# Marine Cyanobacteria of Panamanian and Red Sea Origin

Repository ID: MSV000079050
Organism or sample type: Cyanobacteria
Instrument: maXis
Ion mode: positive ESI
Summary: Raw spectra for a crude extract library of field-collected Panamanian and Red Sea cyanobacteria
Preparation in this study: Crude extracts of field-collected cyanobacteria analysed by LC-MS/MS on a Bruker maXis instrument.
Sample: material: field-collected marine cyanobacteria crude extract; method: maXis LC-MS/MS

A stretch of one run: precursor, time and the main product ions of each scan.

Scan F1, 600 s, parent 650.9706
> mz:136.975 ab:8
> mz:192.094 ab:7
> mz:194.108 ab:7
> mz:228.056 ab:6
> mz:229.078 ab:7
> mz:242.067 ab:9
> mz:258.059 ab:6
> mz:281.084 ab:11
> mz:354.074 ab:6
> mz:392.049 ab:7
> mz:428.032 ab:15
> mz:464.000 ab:9
> mz:546.006 ab:9
> mz:582.989 ab:8
> mz:613.000 ab:20
> mz:615.004 ab:6
> mz:636.295 ab:6
> mz:646.976 ab:18
> mz:647.981 ab:41
> mz:648.978 ab:100
> mz:649.408 ab:7
> mz:650.975 ab:36

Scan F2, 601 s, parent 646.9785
> mz:193.102 ab:7
> mz:254.061 ab:8
> mz:263.039 ab:9
> mz:264.025 ab:7
> mz:265.052 ab:12
> mz:267.054 ab:9
> mz:268.077 ab:11
> mz:269.052 ab:7
> mz:318.094 ab:13
> mz:356.072 ab:8
> mz:390.049 ab:9
> mz:426.025 ab:15
> mz:428.026 ab:17
> mz:435.094 ab:11
> mz:463.998 ab:15
> mz:465.998 ab:9
> mz:471.065 ab:11
> mz:499.976 ab:10
> mz:609.009 ab:10
> mz:643.985 ab:8
> mz:644.982 ab:90
> mz:646.978 ab:100

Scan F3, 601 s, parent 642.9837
> mz:139.033 ab:16
> mz:193.097 ab:14
> mz:354.072 ab:12
> mz:390.047 ab:28
> mz:426.025 ab:22
> mz:428.022 ab:16
> mz:433.089 ab:13
> mz:434.009 ab:11
> mz:463.996 ab:13
> mz:469.065 ab:17
> mz:471.063 ab:12
> mz:497.976 ab:14
> mz:499.975 ab:13
> mz:507.041 ab:11
> mz:542.013 ab:12
> mz:543.021 ab:15
> mz:553.274 ab:13
> mz:580.985 ab:12
> mz:607.004 ab:25
> mz:610.998 ab:15
> mz:639.284 ab:17
> mz:642.984 ab:100

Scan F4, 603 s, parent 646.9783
> mz:155.086 ab:5
> mz:266.061 ab:5
> mz:267.054 ab:5
> mz:268.077 ab:4
> mz:318.088 ab:4
> mz:390.045 ab:7
> mz:392.049 ab:5
> mz:426.024 ab:5
> mz:428.021 ab:9
> mz:463.995 ab:10
> mz:465.005 ab:6
> mz:499.977 ab:6
> mz:535.951 ab:5
> mz:543.016 ab:5
> mz:579.985 ab:7
> mz:609.002 ab:6
> mz:611.003 ab:6
> mz:614.972 ab:5
> mz:616.967 ab:5
> mz:643.985 ab:12
> mz:644.980 ab:100
> mz:646.978 ab:100

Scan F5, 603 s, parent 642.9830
> mz:263.040 ab:12
> mz:265.054 ab:16
> mz:281.088 ab:13
> mz:290.042 ab:12
> mz:426.026 ab:28
> mz:428.021 ab:21
> mz:433.089 ab:15
> mz:435.088 ab:14
> mz:462.002 ab:15
> mz:463.995 ab:18
> mz:469.066 ab:16
> mz:497.975 ab:14
> mz:499.978 ab:20
> mz:535.949 ab:16
> mz:543.017 ab:17
> mz:545.018 ab:13
> mz:578.993 ab:12
> mz:579.996 ab:12
> mz:607.012 ab:14
> mz:609.009 ab:18
> mz:612.976 ab:12
> mz:642.983 ab:100

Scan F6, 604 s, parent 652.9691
> mz:265.056 ab:8
> mz:393.050 ab:9
> mz:437.086 ab:9
> mz:466.983 ab:8
> mz:467.987 ab:11
> mz:502.976 ab:8
> mz:503.971 ab:9
> mz:511.037 ab:9
> mz:541.934 ab:8
> mz:549.000 ab:9
> mz:573.294 ab:9
> mz:577.023 ab:10
> mz:581.011 ab:9
> mz:582.985 ab:8
> mz:584.002 ab:11
> mz:594.282 ab:9
> mz:612.999 ab:12
> mz:648.980 ab:25
> mz:649.977 ab:63
> mz:650.973 ab:100
> mz:651.279 ab:58
> mz:652.974 ab:28

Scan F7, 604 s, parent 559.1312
> mz:147.068 ab:3
> mz:223.060 ab:3
> mz:225.049 ab:4
> mz:266.999 ab:4
> mz:281.056 ab:2
> mz:283.044 ab:3
> mz:285.014 ab:4
> mz:285.046 ab:2
> mz:286.008 ab:2
> mz:297.081 ab:3
> mz:301.065 ab:3
> mz:302.060 ab:3
> mz:306.216 ab:2
> mz:356.072 ab:2
> mz:358.063 ab:2
> mz:371.099 ab:3
> mz:372.102 ab:3
> mz:373.099 ab:7
> mz:374.096 ab:3
> mz:375.090 ab:2
> mz:376.104 ab:2
> mz:559.131 ab:100

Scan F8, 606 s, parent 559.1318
> mz:223.063 ab:4
> mz:224.060 ab:2
> mz:225.052 ab:2
> mz:227.039 ab:3
> mz:266.998 ab:1
> mz:269.002 ab:4
> mz:281.055 ab:2
> mz:282.040 ab:2
> mz:283.056 ab:2
> mz:287.012 ab:2
> mz:299.082 ab:2
> mz:301.064 ab:2
> mz:301.211 ab:3
> mz:356.070 ab:1
> mz:357.068 ab:2
> mz:371.106 ab:6
> mz:372.109 ab:3
> mz:373.103 ab:8
> mz:374.100 ab:4
> mz:375.101 ab:2
> mz:557.420 ab:1
> mz:559.133 ab:100

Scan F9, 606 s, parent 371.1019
> mz:132.103 ab:6
> mz:145.001 ab:7
> mz:240.950 ab:7
> mz:250.964 ab:13
> mz:265.020 ab:8
> mz:266.997 ab:42
> mz:267.997 ab:8
> mz:268.987 ab:12
> mz:269.987 ab:10
> mz:281.051 ab:12
> mz:283.027 ab:14
> mz:285.011 ab:42
> mz:286.017 ab:11
> mz:299.059 ab:15
> mz:300.966 ab:7
> mz:301.058 ab:8
> mz:355.071 ab:100
> mz:356.069 ab:46
> mz:356.284 ab:6
> mz:357.067 ab:22
> mz:358.068 ab:12
> mz:371.103 ab:24

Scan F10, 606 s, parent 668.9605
> mz:284.058 ab:12
> mz:285.069 ab:31
> mz:320.036 ab:24
> mz:485.082 ab:41
> mz:486.084 ab:20
> mz:487.082 ab:42
> mz:488.081 ab:19
> mz:489.078 ab:13
> mz:521.060 ab:38
> mz:522.063 ab:13
> mz:523.058 ab:48
> mz:524.059 ab:15
> mz:525.052 ab:22
> mz:593.004 ab:13
> mz:595.010 ab:18
> mz:597.005 ab:13
> mz:630.986 ab:100
> mz:631.988 ab:33
> mz:632.982 ab:81
> mz:634.980 ab:23
> mz:666.962 ab:52
> mz:668.960 ab:52

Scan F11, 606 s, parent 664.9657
> mz:220.029 ab:15
> mz:285.063 ab:16
> mz:320.033 ab:29
> mz:322.029 ab:14
> mz:343.003 ab:13
> mz:485.084 ab:55
> mz:486.080 ab:20
> mz:487.076 ab:22
> mz:488.082 ab:13
> mz:521.059 ab:37
> mz:522.063 ab:19
> mz:523.056 ab:31
> mz:593.008 ab:18
> mz:595.013 ab:27
> mz:597.017 ab:15
> mz:628.987 ab:44
> mz:629.993 ab:32
> mz:630.985 ab:100
> mz:631.986 ab:24
> mz:632.981 ab:58
> mz:633.981 ab:13
> mz:664.962 ab:42

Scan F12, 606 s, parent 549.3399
> mz:179.073 ab:5
> mz:188.828 ab:5
> mz:223.063 ab:9
> mz:225.041 ab:15
> mz:225.079 ab:7
> mz:249.184 ab:6
> mz:266.996 ab:8
> mz:276.170 ab:6
> mz:281.047 ab:14
> mz:285.009 ab:11
> mz:297.082 ab:9
> mz:299.065 ab:9
> mz:331.220 ab:5
> mz:355.065 ab:11
> mz:371.100 ab:23
> mz:413.855 ab:5
> mz:417.372 ab:5
> mz:503.099 ab:5
> mz:533.279 ab:8
> mz:546.369 ab:5
> mz:547.487 ab:5
> mz:549.339 ab:100

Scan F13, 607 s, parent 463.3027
> mz:105.074 ab:7
> mz:133.100 ab:13
> mz:145.100 ab:9
> mz:194.106 ab:7
> mz:210.187 ab:7
> mz:223.064 ab:9
> mz:233.236 ab:8
> mz:276.277 ab:9
> mz:282.196 ab:7
> mz:326.292 ab:7
> mz:367.326 ab:8
> mz:381.349 ab:9
> mz:409.347 ab:7
> mz:425.342 ab:7
> mz:427.356 ab:20
> mz:428.364 ab:11
> mz:445.368 ab:32
> mz:446.372 ab:24
> mz:447.365 ab:9
> mz:461.318 ab:8
> mz:461.361 ab:8
> mz:463.302 ab:100

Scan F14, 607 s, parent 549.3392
> mz:151.074 ab:8
> mz:179.072 ab:7
> mz:207.029 ab:6
> mz:223.065 ab:12
> mz:225.042 ab:15
> mz:225.075 ab:5
> mz:276.156 ab:5
> mz:281.054 ab:8
> mz:285.008 ab:14
> mz:296.200 ab:6
> mz:299.063 ab:9
> mz:331.217 ab:6
> mz:355.070 ab:6
> mz:371.101 ab:26
> mz:377.194 ab:7
> mz:417.379 ab:8
> mz:489.325 ab:8
> mz:533.289 ab:6
> mz:546.384 ab:9
> mz:547.323 ab:6
> mz:547.371 ab:5
> mz:549.339 ab:100

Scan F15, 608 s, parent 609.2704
> mz:434.253 ab:4
> mz:435.217 ab:7
> mz:436.215 ab:4
> mz:463.197 ab:4
> mz:474.215 ab:4
> mz:477.229 ab:9
> mz:478.243 ab:6
> mz:505.239 ab:4
> mz:521.215 ab:4
> mz:533.240 ab:9
> mz:535.235 ab:8
> mz:536.240 ab:10
> mz:547.278 ab:7
> mz:549.256 ab:6
> mz:550.256 ab:45
> mz:551.266 ab:15
> mz:552.260 ab:5
> mz:578.248 ab:5
> mz:605.409 ab:4
> mz:607.287 ab:22
> mz:607.406 ab:8
> mz:609.272 ab:100

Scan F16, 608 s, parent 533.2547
> mz:149.045 ab:8
> mz:207.033 ab:10
> mz:223.066 ab:15
> mz:225.046 ab:12
> mz:267.001 ab:12
> mz:281.052 ab:11
> mz:285.010 ab:21
> mz:299.065 ab:12
> mz:355.070 ab:28
> mz:356.076 ab:6
> mz:371.101 ab:31
> mz:372.108 ab:6
> mz:459.246 ab:6
> mz:475.250 ab:5
> mz:477.264 ab:5
> mz:478.233 ab:5
> mz:486.203 ab:5
> mz:500.216 ab:5
> mz:515.243 ab:30
> mz:516.245 ab:9
> mz:531.239 ab:8
> mz:533.255 ab:100

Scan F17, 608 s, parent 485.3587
> mz:145.099 ab:6
> mz:149.021 ab:7
> mz:204.182 ab:4
> mz:211.099 ab:6
> mz:243.024 ab:5
> mz:258.252 ab:5
> mz:261.036 ab:5
> mz:297.214 ab:7
> mz:337.363 ab:6
> mz:444.542 ab:7
> mz:483.255 ab:9
> mz:483.338 ab:7
> mz:483.430 ab:7
> mz:485.359 ab:100

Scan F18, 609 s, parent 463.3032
> mz:97.100 ab:4
> mz:119.087 ab:7
> mz:133.102 ab:5
> mz:135.120 ab:4
> mz:147.082 ab:4
> mz:161.137 ab:4
> mz:171.112 ab:4
> mz:177.127 ab:4
> mz:227.139 ab:4
> mz:275.269 ab:4
> mz:385.345 ab:7
> mz:399.362 ab:4
> mz:409.346 ab:8
> mz:410.353 ab:5
> mz:427.359 ab:15
> mz:428.367 ab:9
> mz:445.365 ab:22
> mz:445.406 ab:6
> mz:446.370 ab:11
> mz:460.357 ab:4
> mz:461.351 ab:6
> mz:463.303 ab:100

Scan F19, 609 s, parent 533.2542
> mz:207.030 ab:18
> mz:223.063 ab:49
> mz:225.045 ab:32
> mz:250.177 ab:9
> mz:266.999 ab:38
> mz:268.976 ab:8
> mz:281.049 ab:29
> mz:285.011 ab:37
> mz:297.079 ab:9
> mz:299.062 ab:32
> mz:355.069 ab:62
> mz:371.100 ab:84
> mz:372.108 ab:13
> mz:471.179 ab:10
> mz:471.254 ab:10
> mz:487.251 ab:9
> mz:500.216 ab:18
> mz:501.220 ab:10
> mz:515.245 ab:63
> mz:516.250 ab:26
> mz:531.240 ab:16
> mz:533.256 ab:100

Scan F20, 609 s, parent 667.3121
> mz:460.233 ab:7
> mz:485.084 ab:6
> mz:487.078 ab:6
> mz:492.256 ab:7
> mz:503.242 ab:6
> mz:523.056 ab:8
> mz:529.259 ab:9
> mz:547.265 ab:7
> mz:575.265 ab:20
> mz:576.270 ab:15
> mz:577.270 ab:9
> mz:628.985 ab:6
> mz:630.984 ab:17
> mz:631.992 ab:6
> mz:632.981 ab:6
> mz:635.286 ab:36
> mz:636.294 ab:16
> mz:649.298 ab:50
> mz:650.307 ab:11
> mz:651.302 ab:6
> mz:665.450 ab:6
> mz:667.314 ab:100

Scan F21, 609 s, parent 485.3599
> mz:99.050 ab:7
> mz:119.087 ab:7
> mz:134.069 ab:10
> mz:135.078 ab:9
> mz:163.114 ab:6
> mz:199.037 ab:5
> mz:231.118 ab:7
> mz:239.233 ab:7
> mz:257.242 ab:13
> mz:275.259 ab:9
> mz:374.156 ab:4
> mz:441.269 ab:6
> mz:482.360 ab:5
> mz:482.432 ab:12
> mz:483.340 ab:5
> mz:483.431 ab:9
> mz:485.360 ab:100

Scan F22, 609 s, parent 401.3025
> mz:121.967 ab:6
> mz:191.111 ab:5
> mz:205.032 ab:7
> mz:295.947 ab:7
> mz:321.154 ab:7
> mz:338.171 ab:10
> mz:384.352 ab:7
> mz:399.218 ab:6
> mz:401.303 ab:100

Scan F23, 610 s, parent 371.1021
> mz:149.044 ab:9
> mz:151.024 ab:4
> mz:167.055 ab:4
> mz:250.969 ab:5
> mz:265.020 ab:6
> mz:266.999 ab:40
> mz:267.998 ab:11
> mz:268.980 ab:20
> mz:269.981 ab:7
> mz:270.981 ab:4
> mz:281.052 ab:14
> mz:283.032 ab:7
> mz:285.010 ab:51
> mz:286.010 ab:13
> mz:287.009 ab:9
> mz:299.062 ab:16
> mz:300.060 ab:5
> mz:355.071 ab:100
> mz:356.071 ab:25
> mz:357.067 ab:19
> mz:358.069 ab:7
> mz:371.103 ab:14

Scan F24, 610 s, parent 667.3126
> mz:274.079 ab:4
> mz:459.214 ab:5
> mz:460.209 ab:4
> mz:461.238 ab:5
> mz:473.235 ab:7
> mz:485.083 ab:4
> mz:487.067 ab:6
> mz:492.248 ab:4
> mz:521.067 ab:4
> mz:548.270 ab:4
> mz:575.262 ab:14
> mz:576.266 ab:6
> mz:589.275 ab:6
> mz:608.426 ab:5
> mz:630.992 ab:7
> mz:632.984 ab:5
> mz:635.284 ab:42
> mz:636.291 ab:11
> mz:637.293 ab:7
> mz:649.302 ab:38
> mz:650.298 ab:16
> mz:667.312 ab:100

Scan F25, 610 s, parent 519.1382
> mz:149.043 ab:24
> mz:165.073 ab:11
> mz:167.053 ab:17
> mz:221.084 ab:13
> mz:222.089 ab:11
> mz:225.040 ab:11
> mz:241.094 ab:10
> mz:265.020 ab:9
> mz:281.052 ab:46
> mz:282.053 ab:21
> mz:283.032 ab:14
> mz:299.062 ab:100
> mz:300.063 ab:16
> mz:301.062 ab:9
> mz:359.028 ab:8
> mz:360.029 ab:11
> mz:415.038 ab:27
> mz:477.329 ab:11
> mz:503.106 ab:23
> mz:504.104 ab:13
> mz:516.332 ab:61
> mz:517.339 ab:23

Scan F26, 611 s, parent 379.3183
> mz:279.220 ab:5
> mz:295.189 ab:17
> mz:296.204 ab:6
> mz:303.231 ab:8
> mz:331.208 ab:15
> mz:359.289 ab:8
> mz:361.308 ab:16
> mz:362.314 ab:8
> mz:377.182 ab:6
> mz:377.304 ab:12
> mz:379.318 ab:100

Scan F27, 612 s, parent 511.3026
> mz:95.086 ab:5
> mz:109.103 ab:11
> mz:111.115 ab:7
> mz:121.100 ab:5
> mz:123.114 ab:9
> mz:137.129 ab:6
> mz:159.137 ab:7
> mz:173.150 ab:6
> mz:201.183 ab:5
> mz:202.122 ab:5
> mz:221.116 ab:5
> mz:221.225 ab:11
> mz:239.238 ab:94
> mz:240.238 ab:14
> mz:248.129 ab:11
> mz:257.247 ab:100
> mz:258.251 ab:22
> mz:275.258 ab:20
> mz:322.200 ab:8
> mz:509.264 ab:5
> mz:509.345 ab:11
> mz:511.305 ab:16

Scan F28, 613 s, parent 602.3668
> mz:133.100 ab:10
> mz:157.098 ab:11
> mz:159.117 ab:10
> mz:169.102 ab:10
> mz:173.132 ab:10
> mz:183.119 ab:15
> mz:191.073 ab:10
> mz:207.113 ab:11
> mz:213.126 ab:12
> mz:221.134 ab:11
> mz:228.142 ab:10
> mz:246.148 ab:14
> mz:256.132 ab:12
> mz:370.194 ab:12
> mz:430.216 ab:14
> mz:508.353 ab:16
> mz:531.232 ab:13
> mz:532.241 ab:10
> mz:533.252 ab:16
> mz:542.345 ab:14
> mz:600.413 ab:27
> mz:602.366 ab:100

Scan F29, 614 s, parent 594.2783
> mz:313.207 ab:6
> mz:366.241 ab:5
> mz:434.195 ab:5
> mz:447.219 ab:6
> mz:459.220 ab:7
> mz:460.225 ab:7
> mz:461.235 ab:18
> mz:462.233 ab:5
> mz:476.249 ab:5
> mz:477.214 ab:5
> mz:487.234 ab:5
> mz:492.251 ab:6
> mz:505.226 ab:9
> mz:533.096 ab:4
> mz:533.255 ab:100
> mz:534.256 ab:25
> mz:535.262 ab:11
> mz:547.273 ab:5
> mz:576.544 ab:5
> mz:591.249 ab:17
> mz:592.254 ab:7
> mz:594.279 ab:98

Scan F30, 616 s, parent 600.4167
> mz:105.070 ab:18
> mz:143.084 ab:16
> mz:145.101 ab:17
> mz:149.132 ab:14
> mz:157.101 ab:25
> mz:159.117 ab:13
> mz:171.118 ab:14
> mz:183.116 ab:19
> mz:195.117 ab:26
> mz:197.132 ab:15
> mz:201.128 ab:20
> mz:223.150 ab:21
> mz:240.145 ab:13
> mz:246.149 ab:19
> mz:256.135 ab:14
> mz:292.157 ab:22
> mz:293.146 ab:14
> mz:321.210 ab:15
> mz:339.222 ab:14
> mz:508.356 ab:45
> mz:509.357 ab:25
> mz:600.416 ab:100
